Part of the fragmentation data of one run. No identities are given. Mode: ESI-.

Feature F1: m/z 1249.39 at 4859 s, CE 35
625.14, 0.24
744.38, 0.05
773.36, 0.10
815.37, 0.04
817.27, 0.06
923.45, 0.04
936.81, 0.11
937.42, 1.00
946.64, 0.03
991.37, 0.20
1083.81, 0.06
1084.57, 0.08
1085.51, 0.18
1100.49, 0.04
1109.50, 0.09
1110.41, 0.27
1111.48, 0.10
1128.55, 0.18
1129.33, 0.72

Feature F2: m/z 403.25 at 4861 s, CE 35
193.11, 0.04
205.29, 0.03
260.60, 0.03
299.24, 0.04
313.88, 0.05
331.15, 0.04
339.27, 0.93
341.24, 0.06
343.24, 0.03
357.09, 1.00
359.36, 0.37
360.26, 0.06
371.36, 0.07
375.34, 0.04
385.16, 0.44
386.07, 0.05
387.21, 0.12
388.28, 0.03

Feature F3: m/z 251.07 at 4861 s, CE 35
97.09, 0.03
99.05, 0.01
104.93, 0.02
149.14, 0.01
157.14, 0.02
166.94, 0.05
178.97, 0.06
189.03, 0.03
193.24, 0.06
195.23, 0.06
205.08, 0.05
207.16, 0.15
208.03, 0.19
209.21, 0.10
221.16, 0.07
222.19, 0.07
223.08, 0.29
232.15, 0.04
233.30, 0.07
234.01, 0.03
236.18, 0.02
251.15, 1.00

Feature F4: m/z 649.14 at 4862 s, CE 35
241.09, 0.04
287.47, 0.07
307.35, 0.11
381.51, 0.23
385.28, 0.03
427.15, 0.06
448.26, 0.08
450.13, 0.05
476.34, 0.06
529.45, 0.07
543.38, 0.05
603.24, 0.14
605.17, 1.00
606.20, 0.03
607.60, 0.04
617.50, 0.18
619.21, 0.03
621.52, 0.09
630.39, 0.17
631.48, 0.06
634.26, 0.04
643.57, 0.07

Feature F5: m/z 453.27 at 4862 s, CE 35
407.42, 1.00
435.19, 0.06

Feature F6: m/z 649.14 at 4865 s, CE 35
267.25, 0.17
308.27, 0.20
336.26, 0.07
405.20, 0.06
484.88, 0.22
487.32, 0.11
514.88, 0.15
533.47, 0.12
536.40, 0.11
551.10, 0.16
568.43, 0.06
572.64, 0.09
583.42, 0.08
591.40, 0.13
602.89, 0.35
605.17, 1.00
606.12, 0.21
611.44, 0.16
613.29, 0.13
621.38, 0.07
630.70, 0.60
631.38, 0.16

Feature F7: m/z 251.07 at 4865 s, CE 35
85.09, 0.03
122.65, 0.02
155.12, 0.02
163.12, 0.06
173.24, 0.02
181.24, 0.03
189.29, 0.03
195.17, 0.04
205.23, 0.05
206.09, 0.10
207.10, 0.24
207.99, 0.06
209.22, 0.10
210.11, 0.03
215.21, 0.05
221.20, 0.02
222.18, 0.21
223.12, 0.49
228.88, 0.04
232.99, 0.06
251.13, 1.00

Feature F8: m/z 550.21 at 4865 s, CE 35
219.85, 0.25
290.43, 0.03
346.37, 0.04
350.32, 0.10
356.28, 0.04
362.55, 0.04
374.03, 0.13
388.23, 1.00
391.27, 0.04
397.20, 0.04
438.33, 0.04
448.38, 0.04
452.28, 0.04
454.20, 0.31
474.10, 0.21
476.71, 0.10
488.21, 0.06
490.68, 0.04
506.17, 0.37
532.24, 0.06
542.46, 0.11

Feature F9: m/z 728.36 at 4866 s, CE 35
254.17, 0.03
272.09, 0.18
279.46, 0.04
297.23, 0.04
398.02, 0.05
439.71, 0.03
455.30, 1.00
455.93, 0.03
469.33, 0.06
502.54, 0.03
529.17, 0.04
665.31, 0.05
681.51, 0.14
682.55, 0.03
683.64, 0.06
710.30, 0.32

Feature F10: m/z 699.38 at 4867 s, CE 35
626.33, 0.07
643.42, 0.05
653.26, 1.00
654.68, 0.04
655.45, 0.06
667.51, 0.05
684.10, 0.04

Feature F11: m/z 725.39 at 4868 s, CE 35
223.00, 0.11
241.10, 0.26
255.23, 0.57
256.31, 0.06
297.10, 0.06
391.25, 0.58
392.46, 0.18
397.40, 0.12
409.27, 0.11
469.17, 0.07
470.17, 0.11
531.07, 0.05
532.20, 0.17
553.43, 1.00
554.37, 0.30
571.46, 0.23
572.57, 0.10
648.50, 0.14
679.39, 0.29
680.30, 0.48
682.40, 0.96
707.81, 0.06

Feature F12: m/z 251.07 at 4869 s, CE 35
97.01, 0.03
98.97, 0.04
123.91, 0.04
149.75, 0.02
162.85, 0.04
183.05, 0.03
195.14, 0.04
197.48, 0.04
207.10, 0.07
208.19, 0.04
209.15, 0.12
211.12, 0.01
215.03, 0.08
221.05, 0.01
222.27, 0.09
223.27, 0.23
225.19, 0.01
233.25, 0.23
236.43, 0.02
251.07, 1.00

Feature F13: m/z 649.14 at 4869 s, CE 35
201.16, 0.05
353.04, 0.06
363.12, 0.03
391.30, 0.05
471.13, 0.05
487.27, 0.07
490.68, 0.05
529.22, 0.05
575.44, 0.04
579.23, 0.04
586.00, 0.06
602.93, 0.06
605.29, 1.00
612.55, 0.06
613.24, 0.18
621.43, 0.07
627.38, 0.05
630.88, 0.15
631.75, 0.10

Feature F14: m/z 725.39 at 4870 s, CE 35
223.10, 0.08
241.11, 0.40
255.26, 0.25
256.35, 0.06
297.22, 0.17
307.11, 0.09
391.33, 0.48
469.26, 0.16
532.23, 0.11
553.51, 0.94
554.37, 0.25
571.53, 0.12
572.58, 0.06
575.63, 0.14
639.96, 0.08
648.57, 0.17
674.15, 0.10
679.26, 0.74
680.23, 0.61
682.27, 1.00
706.83, 0.06
708.63, 0.07

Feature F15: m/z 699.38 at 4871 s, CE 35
210.26, 0.07
254.34, 0.14
272.22, 0.26
339.32, 0.07
391.51, 0.07
415.50, 0.13
461.42, 0.13
475.37, 0.11
518.27, 0.06
525.43, 0.19
562.17, 0.09
569.50, 0.18
609.75, 0.07
619.26, 0.20
629.29, 0.10
653.25, 1.00
673.82, 0.11
681.05, 0.26
682.11, 0.25
684.91, 0.18
685.57, 0.12
697.75, 0.09

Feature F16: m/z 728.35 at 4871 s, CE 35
272.17, 0.08
303.31, 0.03
455.41, 1.00
598.58, 0.05
650.24, 0.04
681.51, 0.11
684.16, 0.04
710.24, 0.09

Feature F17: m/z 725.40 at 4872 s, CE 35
223.16, 0.15
241.11, 0.28
255.33, 0.43
256.28, 0.10
297.07, 0.21
391.34, 0.49
392.22, 0.10
397.43, 0.07
415.36, 0.05
469.37, 0.10
553.49, 1.00
554.47, 0.14
571.46, 0.20
572.56, 0.05
591.02, 0.06
648.57, 0.22
658.19, 0.10
679.26, 0.50
680.35, 0.66
682.42, 0.79
707.65, 0.06
708.52, 0.05

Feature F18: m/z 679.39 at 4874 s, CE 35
235.12, 0.07
247.52, 0.03
281.38, 0.04
287.14, 0.04
305.10, 0.05
375.39, 0.03
397.20, 1.00
403.27, 0.04
415.24, 0.44
471.75, 0.03
515.34, 0.08
541.41, 0.03
597.78, 0.03
633.98, 0.12
635.13, 0.15
643.57, 0.03
661.46, 0.27

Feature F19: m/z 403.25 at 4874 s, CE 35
196.83, 0.07
277.03, 0.06
301.53, 0.05
315.04, 0.04
329.29, 0.05
341.46, 0.38
345.28, 0.04
355.29, 0.05
359.25, 1.00
361.27, 0.17
373.39, 0.06
387.24, 0.79

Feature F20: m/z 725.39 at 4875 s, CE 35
223.14, 0.12
241.19, 0.12
255.42, 0.15
391.66, 0.09
392.40, 0.16
393.48, 0.21
447.35, 0.08
469.58, 0.10
471.35, 0.10
532.35, 0.07
537.40, 0.15
554.32, 0.46
598.26, 0.07
625.31, 0.23
649.47, 0.09
652.04, 0.14
679.62, 0.08
680.31, 0.67
681.36, 1.00
683.45, 0.94
709.32, 0.08
712.59, 0.14

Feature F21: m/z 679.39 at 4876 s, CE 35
235.01, 0.19
281.36, 0.07
286.91, 0.11
292.58, 0.04
305.08, 0.08
397.27, 1.00
415.30, 0.59
469.82, 0.06
550.35, 0.05
605.75, 0.04
617.28, 0.08
633.31, 0.05
634.43, 0.05
635.20, 0.31
647.81, 0.08
661.36, 0.12

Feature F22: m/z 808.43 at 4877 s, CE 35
340.21, 0.33
478.52, 0.62
593.53, 0.32
632.14, 0.30
638.07, 0.12
646.59, 0.43
657.49, 0.47
669.94, 0.32
678.44, 0.35
679.21, 1.00
706.52, 0.13
710.80, 0.59
728.40, 0.28
745.36, 0.60
746.84, 0.12
748.45, 0.31
762.47, 0.73
763.43, 0.15
771.81, 0.27
772.81, 0.17
785.84, 0.44
790.67, 0.22

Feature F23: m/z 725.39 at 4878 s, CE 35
240.97, 0.14
255.42, 0.22
256.39, 0.10
391.21, 0.19
392.33, 0.14
398.30, 0.11
470.21, 0.19
501.37, 0.27
532.42, 0.19
533.31, 0.10
551.14, 0.29
554.49, 0.43
624.55, 0.10
649.42, 0.11
662.93, 0.21
665.26, 0.12
679.15, 0.15
680.23, 0.79
681.40, 1.00
683.45, 0.71
709.38, 0.24
711.91, 0.12

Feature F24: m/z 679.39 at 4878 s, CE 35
235.14, 0.10
281.36, 0.09
287.14, 0.04
397.26, 1.00
415.19, 0.41
510.04, 0.04
513.53, 0.05
596.52, 0.04
607.02, 0.04
635.37, 0.20
661.56, 0.04

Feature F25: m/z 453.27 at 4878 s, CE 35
407.29, 1.00
435.02, 0.06

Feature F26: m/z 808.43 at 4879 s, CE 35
397.12, 1.00
460.39, 0.12
483.15, 0.21
563.89, 0.25
572.48, 0.27
592.55, 0.22
622.62, 0.17
638.42, 0.18
659.36, 0.19
665.21, 0.12
673.70, 0.14
679.09, 0.89
719.74, 0.34
734.35, 0.23
748.48, 0.25
750.95, 0.26
761.67, 0.46
762.47, 0.58
789.65, 0.38
790.33, 0.59
791.72, 0.16
794.34, 0.16

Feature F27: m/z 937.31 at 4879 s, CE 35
306.12, 0.09
416.39, 0.06
429.15, 0.09
445.12, 0.06
449.36, 0.10
461.33, 0.16
475.32, 1.00
487.32, 0.11
505.21, 0.21
607.93, 0.05
609.27, 0.33
623.27, 0.25
624.56, 0.10
625.25, 0.06
647.18, 0.08
743.55, 0.09
772.10, 0.06
773.38, 0.89
799.36, 0.27
817.57, 0.22
868.04, 0.06
876.83, 0.07

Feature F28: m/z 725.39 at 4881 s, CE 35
255.33, 0.04
391.34, 0.07
397.27, 0.07
531.23, 0.06
553.52, 0.13
678.74, 0.03
679.40, 1.00

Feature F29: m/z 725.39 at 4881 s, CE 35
241.15, 0.14
242.07, 0.18
255.31, 0.26
486.18, 0.09
501.43, 0.12
515.31, 0.08
532.38, 0.08
533.39, 0.06
551.06, 0.06
554.51, 0.44
555.26, 0.12
563.49, 0.08
565.19, 0.09
572.36, 0.15
653.29, 0.15
662.82, 0.17
680.27, 1.00
681.23, 0.80
682.02, 0.08
683.26, 0.45
684.13, 0.07
709.08, 0.25

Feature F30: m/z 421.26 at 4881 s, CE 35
155.06, 0.07
211.12, 0.04
240.96, 0.04
269.13, 0.06
276.92, 0.07
300.58, 0.34
301.40, 0.61
314.06, 0.05
323.35, 0.05
325.27, 0.57
329.41, 0.13
339.33, 0.22
341.36, 0.07
349.41, 0.04
357.36, 1.00
359.31, 0.11
375.02, 0.33
377.34, 0.16
386.14, 0.04
389.60, 0.05
403.18, 0.52
412.13, 0.04

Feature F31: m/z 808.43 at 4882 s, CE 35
295.05, 0.53
306.17, 0.75
311.26, 0.27
330.42, 0.30
374.06, 0.36
402.34, 0.41
455.63, 0.45
478.41, 0.86
547.15, 0.57
629.22, 0.52
647.88, 0.37
688.38, 0.32
710.06, 0.79
712.65, 0.25
716.35, 0.55
723.31, 0.59
761.48, 0.37
762.54, 0.60
771.75, 0.39
789.86, 0.47
790.59, 1.00
791.76, 0.40

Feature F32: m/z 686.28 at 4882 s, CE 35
339.22, 0.13
357.25, 1.00
444.40, 0.08
599.35, 0.73
642.30, 0.25

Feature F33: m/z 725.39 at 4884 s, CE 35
255.32, 0.07
391.35, 0.09
397.31, 0.05
531.17, 0.05
553.51, 0.07
679.27, 1.00

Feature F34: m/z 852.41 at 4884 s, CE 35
271.97, 0.16
306.22, 0.17
376.42, 0.10
391.46, 0.16
460.35, 0.15
568.80, 0.11
573.67, 0.16
579.66, 0.14
615.67, 0.14
631.15, 0.18
658.61, 0.22
692.33, 0.10
705.00, 0.23
707.89, 0.15
715.29, 0.11
729.25, 0.19
764.07, 0.16
790.28, 0.34
805.95, 0.36
807.52, 0.18
808.49, 1.00
838.19, 0.37

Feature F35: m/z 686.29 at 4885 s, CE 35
339.25, 0.06
357.16, 0.97
444.06, 0.13
599.37, 1.00
625.72, 0.04
642.42, 0.17
667.34, 0.04

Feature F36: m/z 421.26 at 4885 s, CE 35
213.44, 0.03
270.05, 0.03
288.28, 0.05
292.06, 0.04
300.36, 0.07
301.33, 0.46
317.53, 0.05
325.27, 0.37
329.46, 0.04
339.32, 0.35
341.32, 0.05
343.34, 0.18
345.48, 0.04
348.82, 0.06
355.16, 0.04
357.28, 1.00
375.14, 0.27
377.25, 0.10
383.41, 0.04
393.29, 0.05
402.57, 0.05
403.27, 0.19

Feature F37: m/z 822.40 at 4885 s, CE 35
254.09, 0.19
272.18, 0.25
288.21, 0.20
306.14, 1.00
345.42, 0.11
379.35, 0.10
403.32, 0.12
469.26, 0.25
523.54, 0.09
533.45, 0.17
549.52, 0.39
580.49, 0.09
597.55, 0.11
615.10, 0.14
668.11, 0.15
693.54, 0.10
734.33, 0.24
744.63, 0.21
774.68, 0.11
778.01, 0.52
778.72, 0.08
804.18, 0.32

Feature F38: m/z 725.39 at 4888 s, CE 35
240.99, 0.08
255.32, 0.10
391.31, 0.10
397.26, 0.07
553.52, 0.18
679.36, 1.00

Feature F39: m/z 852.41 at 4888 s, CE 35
257.08, 0.32
306.22, 0.20
502.06, 0.23
539.44, 0.22
550.50, 0.32
638.63, 0.22
647.10, 0.49
653.32, 0.20
704.07, 0.19
709.53, 0.15
714.36, 0.17
750.51, 0.16
755.74, 0.34
756.43, 0.16
790.45, 0.17
793.35, 0.27
805.89, 0.48
808.71, 0.36
809.64, 0.20
816.64, 0.19
833.17, 0.40
834.51, 1.00

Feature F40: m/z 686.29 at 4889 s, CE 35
339.23, 0.08
357.17, 1.00
444.05, 0.07
599.38, 0.97
642.39, 0.16

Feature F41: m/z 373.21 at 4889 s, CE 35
221.13, 0.12
245.22, 0.06
246.19, 0.06
288.12, 0.04
290.19, 0.17
303.34, 0.46
327.32, 0.04
328.26, 0.07
345.36, 0.76
355.29, 1.00
356.49, 0.04

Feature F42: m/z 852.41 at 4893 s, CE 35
272.29, 0.26
305.96, 0.89
397.20, 0.30
470.81, 0.17
472.02, 0.15
475.70, 0.15
574.79, 0.15
651.46, 0.16
665.25, 0.30
674.55, 0.21
676.58, 0.18
714.54, 0.14
749.46, 0.48
790.66, 0.63
791.50, 0.50
805.45, 0.21
806.58, 0.21
808.45, 1.00
816.87, 0.95
822.75, 0.27
833.75, 0.76
834.65, 0.15

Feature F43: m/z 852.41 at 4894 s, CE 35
245.35, 0.13
306.04, 1.00
307.14, 0.12
450.67, 0.15
507.78, 0.33
534.63, 0.17
547.48, 0.22
630.33, 0.13
669.37, 0.27
689.17, 0.20
731.95, 0.17
765.25, 0.20
772.00, 0.33
790.73, 0.21
807.67, 0.23
808.84, 0.40
810.68, 0.33
816.51, 0.14
821.53, 0.23
822.33, 0.16
834.68, 0.25
837.58, 0.28

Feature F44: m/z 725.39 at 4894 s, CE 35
223.03, 0.11
241.06, 0.31
255.37, 0.51
297.28, 0.09
307.12, 0.06
391.41, 0.51
392.16, 0.06
398.20, 0.06
484.32, 0.06
498.19, 0.05
532.43, 0.09
553.49, 1.00
554.41, 0.12
571.49, 0.06
622.83, 0.06
650.42, 0.09
679.93, 0.45
680.53, 0.35
707.57, 0.14
709.05, 0.09
711.47, 0.12
719.01, 0.08

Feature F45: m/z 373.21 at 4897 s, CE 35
221.19, 0.10
245.24, 0.03
246.17, 0.06
288.30, 0.05
290.13, 0.17
303.25, 0.53
328.29, 0.07
329.34, 0.06
345.28, 0.77
355.27, 1.00

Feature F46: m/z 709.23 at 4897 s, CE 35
471.34, 1.00
515.17, 0.91

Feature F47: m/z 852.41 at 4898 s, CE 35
306.24, 1.00
307.11, 0.40
481.51, 0.16
526.26, 0.25
579.54, 0.46
604.82, 0.27
618.07, 0.28
677.66, 0.16
693.72, 0.37
699.10, 0.20
706.68, 0.13
714.45, 0.24
723.12, 0.35
781.58, 0.22
789.26, 0.28
804.63, 0.27
806.52, 0.45
808.60, 0.14
809.64, 0.55
816.71, 0.33
821.16, 0.32
835.52, 0.26

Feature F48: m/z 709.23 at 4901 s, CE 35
471.37, 1.00
515.06, 0.80

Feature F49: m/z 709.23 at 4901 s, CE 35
471.28, 1.00
472.34, 0.56
501.16, 0.05
515.08, 0.80
516.22, 0.49

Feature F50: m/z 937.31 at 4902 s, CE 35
661.42, 0.04
799.33, 1.00

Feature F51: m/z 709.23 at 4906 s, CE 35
471.24, 1.00
515.16, 0.87

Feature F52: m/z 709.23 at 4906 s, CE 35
471.29, 1.00
472.29, 0.64
514.44, 0.10
515.10, 0.84
516.16, 0.50

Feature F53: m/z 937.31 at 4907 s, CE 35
661.32, 0.11
799.38, 1.00

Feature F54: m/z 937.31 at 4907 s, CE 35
661.31, 0.08
662.41, 0.05
799.32, 1.00
800.35, 0.62

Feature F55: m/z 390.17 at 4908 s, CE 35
300.20, 1.00
372.44, 0.04

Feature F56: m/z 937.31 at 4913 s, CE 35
661.24, 0.15
662.31, 0.16
799.33, 1.00
800.40, 1.00

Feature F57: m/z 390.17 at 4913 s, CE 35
300.21, 1.00

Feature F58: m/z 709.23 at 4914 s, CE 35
471.23, 0.96
472.35, 0.93
515.03, 1.00
516.13, 0.65
677.83, 0.03
692.31, 0.06

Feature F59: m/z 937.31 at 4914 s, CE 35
661.34, 0.05
662.29, 0.08
663.28, 0.10
799.29, 0.18
800.27, 1.00
801.31, 0.97

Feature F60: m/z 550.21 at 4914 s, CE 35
356.32, 0.06
374.07, 0.07
388.25, 1.00
454.39, 0.03
506.06, 0.26

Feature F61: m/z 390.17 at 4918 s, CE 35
300.24, 1.00

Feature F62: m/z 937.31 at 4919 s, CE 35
661.24, 0.20
662.38, 0.06
799.32, 1.00
800.36, 0.55

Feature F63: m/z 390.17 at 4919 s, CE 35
300.19, 0.63
301.22, 1.00
345.24, 0.09
373.40, 0.04

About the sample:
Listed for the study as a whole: Petroselinum crispum, blank sample
Acquired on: LTQ-FT (Thermo Fisher Scientific)
Sample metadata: cultivar: Paramount; tissue: root; organism: Petroselinum crispum
Title: LC-MS analysis of parsley
Accession: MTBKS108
